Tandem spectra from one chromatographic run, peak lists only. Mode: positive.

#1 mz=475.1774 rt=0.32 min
Ion m/z      Int.
-------------------------
87.057       6
88.041       5
116.035      14
133.062      100
134.046      36

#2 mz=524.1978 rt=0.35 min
Ion m/z      Int.
-------------------------
123.046      10
136.077      79
137.063      8
137.079      7
147.045      12
147.077      5
165.055      91
166.058      9
179.036      4
182.082      100
183.084      11
225.040      12

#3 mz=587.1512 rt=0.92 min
Ion m/z      Int.
-------------------------
146.061      6
188.072      100
189.075      12
205.098      29
206.101      4
207.030      17
383.062      28
384.064      5

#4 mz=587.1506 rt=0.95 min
Ion m/z      Int.
-------------------------
146.059      9
159.095      5
188.072      100
189.077      13
205.098      34
207.030      13
353.084      20
354.089      5
383.065      18
387.065      5
558.013      5

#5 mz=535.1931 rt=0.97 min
Ion m/z      Int.
-------------------------
146.061      10
188.071      100
189.075      12
205.098      27

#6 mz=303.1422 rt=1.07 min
Ion m/z      Int.
-------------------------
139.006      8
157.012      5
301.124      10
303.141      100

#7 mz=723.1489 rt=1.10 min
Ion m/z      Int.
-------------------------
102.129      10
622.029      100
623.028      12

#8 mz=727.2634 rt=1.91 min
Ion m/z      Int.
-------------------------
213.074      100
214.078      8
375.127      93
376.130      14

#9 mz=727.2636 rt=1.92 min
Ion m/z      Int.
-------------------------
213.074      100
214.077      8
375.127      86
376.130      13

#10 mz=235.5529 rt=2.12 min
Ion m/z      Int.
-------------------------
89.040       10
117.034      22
124.990      15
135.045      37
143.002      18
145.028      23
161.014      20
163.039      100
164.043      11
169.017      6
170.996      5
187.031      10
189.008      12
203.024      5
213.011      7
231.015      17

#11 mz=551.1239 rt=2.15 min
Ion m/z      Int.
-------------------------
135.046      5
145.032      5
163.039      100
164.043      11
249.030      4
273.031      6
374.074      4
405.070      4
411.061      17
429.070      17

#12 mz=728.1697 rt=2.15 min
Ion m/z      Int.
-------------------------
163.040      31
374.075      7
377.084      100
378.088      10

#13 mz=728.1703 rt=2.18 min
Ion m/z      Int.
-------------------------
163.040      33
374.077      6
377.085      100
378.089      11

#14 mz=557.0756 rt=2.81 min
Ion m/z      Int.
-------------------------
297.021      5
343.030      7
383.056      14
511.038      6
539.071      9
557.075      100

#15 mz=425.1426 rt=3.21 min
Ion m/z      Int.
-------------------------
127.043      3
136.077      2
139.002      2
150.077      21
237.029      2
271.081      6
279.016      3
295.121      2
347.033      2
423.223      2
425.142      100

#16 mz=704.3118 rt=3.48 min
Ion m/z      Int.
-------------------------
91.041       5
228.087      44
362.198      27
378.196      4
380.210      100
381.210      27
382.210      8
542.257      8
704.309      77

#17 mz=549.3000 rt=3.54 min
Ion m/z      Int.
-------------------------
145.034      3
163.039      6
173.097      4
177.057      4
325.094      3
336.188      4
337.190      2
347.099      6
367.131      3
385.149      24
386.148      5
404.231      4
405.231      3
407.224      3
450.221      3
512.151      3
529.188      3
547.200      57
549.301      100

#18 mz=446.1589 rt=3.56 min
Ion m/z      Int.
-------------------------
155.083      5
199.075      6
257.096      15
273.127      8
280.103      6
285.134      8
299.056      73
300.061      11
311.056      8
317.119      9
325.072      15
329.066      100
330.070      12
339.088      18
353.066      28
354.069      6
365.065      16
377.067      10
383.078      9
395.078      19
413.086      17
431.103      10

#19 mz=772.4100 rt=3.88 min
Ion m/z      Int.
-------------------------
169.134      16
176.094      14
197.131      34
198.129      6
213.092      12
219.104      8
256.140      6
266.112      9
275.156      8
284.127      20
302.134      25
355.194      6
372.214      100
373.216      41
374.218      9
401.205      14
402.201      5
471.271      6
498.262      6
772.408      11

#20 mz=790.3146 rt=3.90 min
Ion m/z      Int.
-------------------------
151.039      6
210.076      7
228.088      90
229.088      6
362.197      19
363.204      6
380.206      12
381.206      5
628.262      12
746.323      7
790.313      100

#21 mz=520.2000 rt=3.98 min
Ion m/z      Int.
-------------------------
158.997      13
177.007      13
187.150      5
195.020      4
219.019      8
219.102      7
271.079      100
272.084      10
279.040      5
321.054      4
349.141      4

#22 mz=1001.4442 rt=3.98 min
Ion m/z      Int.
-------------------------
145.050      20
159.116      11
163.061      28
177.130      10
187.149      26
189.163      10
203.181      21
253.197      23
259.083      27
271.206      14
281.192      33
282.194      8
299.202      100
300.205      20
317.211      20
325.115      16
425.233      11
443.243      29
444.243      8
461.253      47
462.258      15
479.264      8

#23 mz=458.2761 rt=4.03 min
Ion m/z      Int.
-------------------------
84.083       55
144.103      51
207.067      7
246.140      10
270.134      10
271.084      5
287.058      7
288.145      50
289.146      7
306.154      11
458.276      100

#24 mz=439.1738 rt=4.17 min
Ion m/z      Int.
-------------------------
97.030       5
145.103      7
177.010      7
189.009      6
191.040      9
201.007      7
213.008      5
219.018      23
231.017      7
237.029      40
255.040      9
261.030      21
279.040      100
280.040      7
297.050      5
321.051      15
355.160      19
356.161      7
373.082      5
373.170      18
391.181      19
437.217      5

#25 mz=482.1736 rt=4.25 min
Ion m/z      Int.
-------------------------
127.041      5
159.119      6
187.149      5
201.011      5
219.019      16
237.030      34
261.030      16
279.040      100
280.042      10
297.050      4
299.200      4
307.036      5
321.052      15
335.065      10
373.171      5
389.041      7
391.179      5

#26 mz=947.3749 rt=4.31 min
Ion m/z      Int.
-------------------------
203.180      2
253.195      2
299.203      4
300.207      2
443.247      2
449.089      3
451.108      13
452.108      3
461.256      2
519.258      6
520.263      4
521.274      5
522.272      2
537.268      6
538.270      2
757.297      2
785.324      2
903.320      2
903.380      8
904.390      3
945.357      2
947.373      100

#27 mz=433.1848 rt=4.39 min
Ion m/z      Int.
-------------------------
271.131      100
272.135      12
433.184      28

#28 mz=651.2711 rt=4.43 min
Ion m/z      Int.
-------------------------
129.059      9
149.076      21
202.091      32
203.024      6
244.102      100
245.103      18
261.128      14
305.055      6
321.051      10
323.062      8
337.103      9
373.142      23
374.147      11
390.187      9
390.684      8
399.184      15
407.181      6
451.115      10
480.213      22
480.717      14
521.217      10
651.269      12

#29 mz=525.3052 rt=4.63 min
Ion m/z      Int.
-------------------------
135.082      6
345.242      12
522.290      5
523.294      7
525.304      100

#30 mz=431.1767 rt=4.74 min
Ion m/z      Int.
-------------------------
120.083      5
121.103      6
191.041      7
200.043      6
201.008      6
219.019      22
237.030      52
255.040      13
261.029      19
279.040      100
280.041      8
297.052      4
321.051      8

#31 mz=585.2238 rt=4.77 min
Ion m/z      Int.
-------------------------
145.049      10
151.147      5
169.161      7
261.031      9
272.067      32
279.038      27
280.046      8
321.056      6
347.097      10
353.095      5
389.106      15
393.077      6
405.108      5
451.109      9
481.202      7
499.218      28
541.228      100
542.233      22
543.132      15
543.249      6
558.020      6
585.218      87

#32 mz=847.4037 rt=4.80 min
Ion m/z      Int.
-------------------------
120.083      11
146.062      33
183.149      20
211.147      22
268.166      10
291.115      19
293.129      17
300.136      19
309.124      11
355.130      13
374.209      9
413.220      24
429.181      9
474.203      17
619.257      9
628.281      20
734.319      18
735.321      8
741.361      19
742.362      11
845.379      58
847.401      100

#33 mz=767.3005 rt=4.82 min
Ion m/z      Int.
-------------------------
85.031       6
129.056      6
145.051      6
271.240      7
279.042      11
285.051      5
306.059      10
315.067      17
321.053      5
371.032      5
387.090      20
389.043      21
393.069      6
395.085      6
396.095      100
397.098      9
423.086      6
431.046      7
483.104      14
629.123      19
630.119      5
767.300      18

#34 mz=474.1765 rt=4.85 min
Ion m/z      Int.
-------------------------
121.100      6
158.997      4
189.165      7
201.007      5
219.017      13
237.030      29
261.031      14
279.040      100
280.043      6
307.035      5
321.053      18
335.070      6

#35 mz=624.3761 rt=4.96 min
Ion m/z      Int.
-------------------------
540.007      10
622.030      100

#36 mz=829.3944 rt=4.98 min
Ion m/z      Int.
-------------------------
146.061      6
250.156      100
251.159      14
293.129      6
310.193      11
312.208      4
338.188      14
356.198      18
357.202      4
474.204      8
723.352      8
829.394      56

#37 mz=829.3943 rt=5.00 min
Ion m/z      Int.
-------------------------
120.082      4
146.061      6
250.157      100
251.160      16
293.130      6
310.194      10
312.208      5
338.188      15
356.199      15
474.204      6
723.353      7
829.393      39

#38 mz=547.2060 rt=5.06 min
Ion m/z      Int.
-------------------------
93.072       4
121.100      5
123.118      4
135.119      6
145.051      9
149.133      11
201.007      4
203.183      4
219.019      11
237.030      21
255.039      6
261.031      18
279.041      100
280.045      6
297.051      5
321.052      17
333.051      7
335.065      7
363.066      6
389.043      8
393.072      8
483.113      4

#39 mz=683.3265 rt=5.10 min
Ion m/z      Int.
-------------------------
107.087      8
121.106      8
127.043      8
129.053      8
145.052      15
203.180      10
237.030      15
261.030      13
271.244      15
279.040      100
321.051      31
335.069      21
363.092      28
365.108      47
366.111      8
389.043      30
407.051      22
407.085      35
425.066      20
489.258      8
509.115      17
683.325      56

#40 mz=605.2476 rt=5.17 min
Ion m/z      Int.
-------------------------
85.030       7
129.055      7
203.182      5
219.018      5
237.029      13
261.030      15
271.243      7
279.040      100
280.044      10
307.034      6
321.051      23
335.067      20
347.030      5
389.040      21
407.050      10
425.065      7
485.082      5
489.253      7

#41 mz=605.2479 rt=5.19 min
Ion m/z      Int.
-------------------------
85.030       5
129.055      8
163.150      4
219.019      7
237.030      16
261.030      15
271.243      5
279.040      100
280.042      10
297.052      5
307.034      8
321.050      28
322.056      4
335.066      19
363.061      4
389.044      20
407.051      8
425.066      5
489.251      9

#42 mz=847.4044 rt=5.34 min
Ion m/z      Int.
-------------------------
120.083      14
127.041      16
145.050      73
146.061      28
163.061      96
183.151      26
211.145      24
268.164      19
289.090      13
291.115      15
293.130      26
300.137      26
309.126      12
325.115      100
326.117      16
413.221      27
474.204      20
628.275      16
734.322      28
735.322      13
741.367      13
847.405      81

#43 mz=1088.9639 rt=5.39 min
Ion m/z      Int.
-------------------------
85.030       15
127.040      16
145.051      41
163.062      15
271.241      11
279.039      15
325.114      14
468.209      30
483.105      12
622.326      11
622.819      14
629.125      100
630.128      30
703.345      16
720.355      12
793.379      31
793.877      36
794.383      22
874.405      58
874.909      56
875.402      30
1088.957     11

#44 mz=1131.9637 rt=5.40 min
Ion m/z      Int.
-------------------------
85.031       6
127.039      5
129.055      10
145.051      12
147.067      6
147.117      6
215.180      7
249.060      8
271.245      8
321.050      6
335.070      7
389.040      6
411.252      8
429.260      6
468.210      5
629.125      100
630.130      23
631.131      11
633.123      5
775.176      5
917.396      6
917.903      5

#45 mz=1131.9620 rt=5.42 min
Ion m/z      Int.
-------------------------
85.030       17
119.088      10
127.040      16
129.057      19
145.050      18
149.132      10
189.165      10
225.073      10
249.064      15
271.242      13
279.039      10
389.041      9
467.070      8
468.210      25
613.151      9
629.127      100
630.131      26
630.263      19
631.131      13
703.338      10
917.388      20
917.903      21

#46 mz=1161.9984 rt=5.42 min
Ion m/z      Int.
-------------------------
129.054      10
145.050      26
163.061      16
325.116      10
393.068      11
395.258      7
431.276      11
483.101      16
629.124      100
630.129      26
631.135      8
785.379      6
793.375      7
832.380      10
832.873      8
866.406      71
866.909      69
867.410      42
867.911      15
868.401      7
868.910      6
875.405      6

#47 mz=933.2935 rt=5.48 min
Ion m/z      Int.
-------------------------
85.031       11
105.021      19
127.040      26
145.052      89
146.057      5
163.061      88
164.066      6
213.040      8
231.049      26
249.063      63
250.061      6
271.079      5
289.092      16
306.156      5
325.113      100
326.117      17
375.090      8
376.108      5
393.106      13
411.116      21
468.209      6
629.129      7

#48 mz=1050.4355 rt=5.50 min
Ion m/z      Int.
-------------------------
85.030       5
119.085      8
129.056      13
145.051      7
189.165      6
203.183      5
215.180      6
249.064      7
271.245      9
279.038      6
335.065      4
393.070      5
407.054      5
429.266      6
447.272      8
629.124      100
630.130      23
631.130      7

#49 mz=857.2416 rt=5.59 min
Ion m/z      Int.
-------------------------
85.030       13
105.020      40
109.029      10
127.040      54
145.051      59
146.054      6
159.029      11
177.038      5
189.040      11
213.041      21
231.050      56
232.056      6
249.062      100
250.064      12
273.061      16
339.067      5
357.083      7
375.091      8
393.105      9
411.115      11
479.106      11
497.109      6

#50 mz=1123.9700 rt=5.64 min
Ion m/z      Int.
-------------------------
85.031       7
127.038      5
129.058      6
145.053      9
147.121      6
163.147      5
215.180      6
249.063      6
271.245      8
279.036      6
395.264      8
413.274      10
414.269      6
431.279      12
483.104      8
593.339      5
629.043      5
629.125      100
630.130      25
631.130      8
909.408      6
909.911      5

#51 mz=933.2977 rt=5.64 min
Ion m/z      Int.
-------------------------
105.020      15
127.040      18
145.051      100
159.031      5
163.061      62
164.068      6
213.043      8
231.053      21
249.061      76
250.070      7
271.078      6
325.060      5
325.116      96
326.118      18
327.111      11
375.094      9
393.110      18
411.113      20
429.270      5
468.202      5
930.423      5

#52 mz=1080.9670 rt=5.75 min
Ion m/z      Int.
-------------------------
85.030       8
127.041      7
129.056      12
145.051      19
147.067      6
163.063      6
279.042      10
285.222      7
393.076      8
395.260      6
407.052      5
413.273      7
431.282      17
483.104      17
570.244      9
629.125      100
630.128      30
631.131      9
751.348      6
785.382      30
785.882      24
786.386      13

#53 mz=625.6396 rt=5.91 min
Ion m/z      Int.
-------------------------
477.990      5
540.009      15
541.011      5
558.018      6
622.030      100
623.033      48
624.036      9

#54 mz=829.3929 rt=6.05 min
Ion m/z      Int.
-------------------------
118.065      6
120.081      10
146.061      100
147.065      10
211.146      7
217.135      9
265.134      10
270.113      12
291.114      65
292.115      9
293.130      28
309.124      19
355.133      26
356.134      7
417.185      9
429.178      6
474.206      16
500.186      11
501.186      5
619.255      40
620.260      14
829.393      6

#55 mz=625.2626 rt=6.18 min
Ion m/z      Int.
-------------------------
477.992      5
540.008      11
558.018      4
622.030      100
623.033      27

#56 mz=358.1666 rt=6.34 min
Ion m/z      Int.
-------------------------
131.003      21
146.996      8
149.014      26
156.038      100
158.994      15
165.043      9
167.025      21
177.008      28
189.007      11
191.024      15
203.023      12
209.034      8
219.017      11
228.059      14
233.032      12
237.060      14
277.141      22
293.055      19
311.070      23
317.184      9
335.194      20
358.165      22

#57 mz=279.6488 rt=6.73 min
Ion m/z      Int.
-------------------------
86.098       19
98.988       10
104.109      22
118.920      14
125.000      74
131.005      10
136.932      13
139.033      9
146.999      12
147.042      11
149.016      14
154.943      11
162.951      8
172.954      8
180.960      10
181.026      14
184.075      100
190.964      27
198.969      24
210.968      9
216.980      27
240.101      39

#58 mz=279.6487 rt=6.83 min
Ion m/z      Int.
-------------------------
86.097       9
95.087       7
104.109      41
112.992      14
125.003      28
131.003      28
136.933      10
149.010      21
154.943      14
162.951      11
172.955      13
180.961      8
184.076      100
190.963      8
198.969      20
210.971      8
216.978      13
228.982      15

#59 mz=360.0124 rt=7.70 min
Ion m/z      Int.
-------------------------
106.088      7
340.359      12
341.363      5
358.370      100

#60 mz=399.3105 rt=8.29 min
Ion m/z      Int.
-------------------------
324.328      13
325.336      5
399.310      100

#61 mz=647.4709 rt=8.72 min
Ion m/z      Int.
-------------------------
135.120      5
337.107      13
647.473      100

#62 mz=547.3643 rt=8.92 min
Ion m/z      Int.
-------------------------
544.401      5
547.368      100

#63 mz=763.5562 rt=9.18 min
Ion m/z      Int.
-------------------------
184.075      7
423.343      3
575.502      3
763.558      100

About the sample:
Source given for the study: food metagenome
MS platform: maXis
Material: bell pepper, orange
Food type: Pepper_sweet_red_raw
Extract: ethanol
Method: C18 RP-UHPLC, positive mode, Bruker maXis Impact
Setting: food
Data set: GFOP - Food subset - Ion Identity Networking
Tags: GFOP, Food, FoodOmics, untargeted metabolomics
MassIVE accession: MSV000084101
